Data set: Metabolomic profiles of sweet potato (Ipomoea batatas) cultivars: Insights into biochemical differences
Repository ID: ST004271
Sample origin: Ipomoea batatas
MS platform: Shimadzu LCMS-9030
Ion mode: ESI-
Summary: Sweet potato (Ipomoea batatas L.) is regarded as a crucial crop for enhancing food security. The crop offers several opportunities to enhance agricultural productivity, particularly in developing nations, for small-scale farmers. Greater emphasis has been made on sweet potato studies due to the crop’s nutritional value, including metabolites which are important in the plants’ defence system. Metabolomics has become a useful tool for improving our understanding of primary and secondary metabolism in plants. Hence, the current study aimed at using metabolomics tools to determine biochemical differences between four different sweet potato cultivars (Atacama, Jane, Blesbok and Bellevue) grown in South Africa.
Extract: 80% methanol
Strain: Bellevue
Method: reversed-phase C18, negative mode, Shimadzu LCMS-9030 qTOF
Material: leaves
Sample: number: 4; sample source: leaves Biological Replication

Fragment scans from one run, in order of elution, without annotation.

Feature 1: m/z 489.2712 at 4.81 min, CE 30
161.0231 100
135.0473 34
261.3519 15

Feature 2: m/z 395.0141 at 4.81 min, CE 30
298.0478 100
283.0245 73
165.0194 37
300.0537 36
285.0291 32
300.0271 19
313.0739 18
315.0562 16
315.0787 9

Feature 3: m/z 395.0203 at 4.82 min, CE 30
298.0494 100
283.0245 57
300.0547 48
315.0514 35
165.0201 30
285.0321 26

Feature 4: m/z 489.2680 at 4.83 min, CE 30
161.0244 100

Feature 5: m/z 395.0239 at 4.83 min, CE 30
298.0477 100
283.0253 29
165.0193 28
285.0308 19
121.0291 17

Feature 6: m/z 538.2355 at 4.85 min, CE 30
376.0686 100

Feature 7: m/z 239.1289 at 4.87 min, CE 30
139.0385 100

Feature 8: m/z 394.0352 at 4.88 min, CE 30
299.0520 100
284.0287 46
314.0750 13
298.0453 9

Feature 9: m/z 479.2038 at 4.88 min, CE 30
267.1963 100
293.1755 77
311.1875 26
274.8143 9

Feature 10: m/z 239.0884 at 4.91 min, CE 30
139.0390 100

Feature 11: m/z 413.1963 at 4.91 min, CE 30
245.1745 100

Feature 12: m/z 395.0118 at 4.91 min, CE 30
283.0262 100
165.0175 74
300.0270 56
218.0733 41

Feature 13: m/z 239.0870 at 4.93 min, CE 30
139.0403 100
159.8756 38

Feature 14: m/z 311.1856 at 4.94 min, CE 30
183.0132 100

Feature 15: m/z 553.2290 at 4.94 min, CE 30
127.0023 100

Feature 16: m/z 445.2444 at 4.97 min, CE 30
415.8386 100

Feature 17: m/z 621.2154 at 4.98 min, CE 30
127.0005 100
467.2224 100
112.9857 93

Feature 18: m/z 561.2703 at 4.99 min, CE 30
161.0245 100
561.2762 68

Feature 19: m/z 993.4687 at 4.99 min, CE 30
463.2317 100

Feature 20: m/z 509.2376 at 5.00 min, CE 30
127.0020 100

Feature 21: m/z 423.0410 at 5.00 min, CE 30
328.0603 100
313.0358 82
343.0847 41

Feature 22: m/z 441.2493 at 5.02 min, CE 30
118.3818 100

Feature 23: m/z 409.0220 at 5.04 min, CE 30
314.0447 100
299.0196 58

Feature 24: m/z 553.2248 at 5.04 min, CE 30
127.0009 100

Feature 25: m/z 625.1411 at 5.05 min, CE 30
300.0296 100
625.1477 75
212.8385 19

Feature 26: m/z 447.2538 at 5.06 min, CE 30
279.2323 100

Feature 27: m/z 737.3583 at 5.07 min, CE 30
293.2126 100
397.1363 55
415.1459 36

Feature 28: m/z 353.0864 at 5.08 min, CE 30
191.0553 100

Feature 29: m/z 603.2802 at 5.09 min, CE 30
161.0246 100
603.2845 80

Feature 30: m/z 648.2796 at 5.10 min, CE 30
604.2852 100
161.0253 48

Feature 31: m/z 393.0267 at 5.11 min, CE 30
298.0475 100
283.0234 68
313.0724 44

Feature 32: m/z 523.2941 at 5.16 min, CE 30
161.0230 100
431.2439 98
523.2916 89
100.0841 19

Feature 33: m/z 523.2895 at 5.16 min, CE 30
161.0237 100
449.2585 59
431.2440 55

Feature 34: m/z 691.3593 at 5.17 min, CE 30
293.2123 100

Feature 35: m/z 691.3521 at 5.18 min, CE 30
397.1285 100

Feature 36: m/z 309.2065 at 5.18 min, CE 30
106.2131 100

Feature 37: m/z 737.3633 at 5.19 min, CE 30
293.2139 100
415.1475 70
397.1332 36
179.0576 16

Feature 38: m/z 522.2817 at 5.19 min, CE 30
161.0234 100
430.2341 100
522.2747 74

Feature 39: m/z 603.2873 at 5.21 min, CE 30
161.0236 100
603.2864 52

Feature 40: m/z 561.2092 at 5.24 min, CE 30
325.2018 100
293.1756 56
161.0228 39
249.1842 12
325.0739 7

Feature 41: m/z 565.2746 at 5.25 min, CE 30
475.8716 100
234.6191 82

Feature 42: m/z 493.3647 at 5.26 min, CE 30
293.1758 100
325.2023 42
249.1858 33
275.1648 12
281.2126 8
307.1902 5
207.1754 3
167.1435 3
185.0213 3

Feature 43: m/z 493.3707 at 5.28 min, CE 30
293.1761 100
325.2024 38
249.1860 28
275.1657 14
281.2126 7
307.1926 4
185.0223 4
293.2884 3
207.1742 2

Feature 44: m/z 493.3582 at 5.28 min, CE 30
293.1758 100
325.2026 43
249.1862 29
275.1658 12
281.2122 9
307.1926 4
185.0219 3
167.1440 3
207.1755 2
167.0109 2

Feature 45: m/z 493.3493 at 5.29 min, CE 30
293.1760 100
325.2021 42
249.1862 33
275.1651 11
281.2114 9
307.1916 4
207.1759 3
185.0222 3

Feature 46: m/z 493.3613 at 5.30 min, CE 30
293.1761 100
325.2026 42
249.1864 31
275.1656 12
281.2125 9
307.1908 7
185.0226 4
207.1746 3
167.1443 2

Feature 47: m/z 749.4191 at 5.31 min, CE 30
130.9442 100
100.9322 26

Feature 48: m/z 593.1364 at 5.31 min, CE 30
165.0214 100
209.0458 91

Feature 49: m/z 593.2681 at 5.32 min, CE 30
593.2624 100
225.0097 8
379.3219 5
583.9400 4

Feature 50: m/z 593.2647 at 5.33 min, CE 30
593.2650 100

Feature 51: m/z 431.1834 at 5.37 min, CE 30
131.7031 100

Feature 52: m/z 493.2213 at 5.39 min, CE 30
293.1759 100
325.2018 40
249.1861 28
275.1650 9
281.2118 7
167.0115 7
185.0222 4
307.1914 3
293.2861 2
167.1422 2

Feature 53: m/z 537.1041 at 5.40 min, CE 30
375.0715 100

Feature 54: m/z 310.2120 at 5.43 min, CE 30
184.0123 100

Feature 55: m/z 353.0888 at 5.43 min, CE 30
191.0548 100

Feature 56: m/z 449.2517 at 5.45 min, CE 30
161.0235 100
162.0283 33
281.2471 29

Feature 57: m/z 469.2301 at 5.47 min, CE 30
161.0210 100
333.5300 53

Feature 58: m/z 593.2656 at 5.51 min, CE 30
593.2678 100

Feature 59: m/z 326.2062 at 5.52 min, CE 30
276.1648 100

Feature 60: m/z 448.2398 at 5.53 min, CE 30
133.0278 100
161.0239 88
179.0347 66
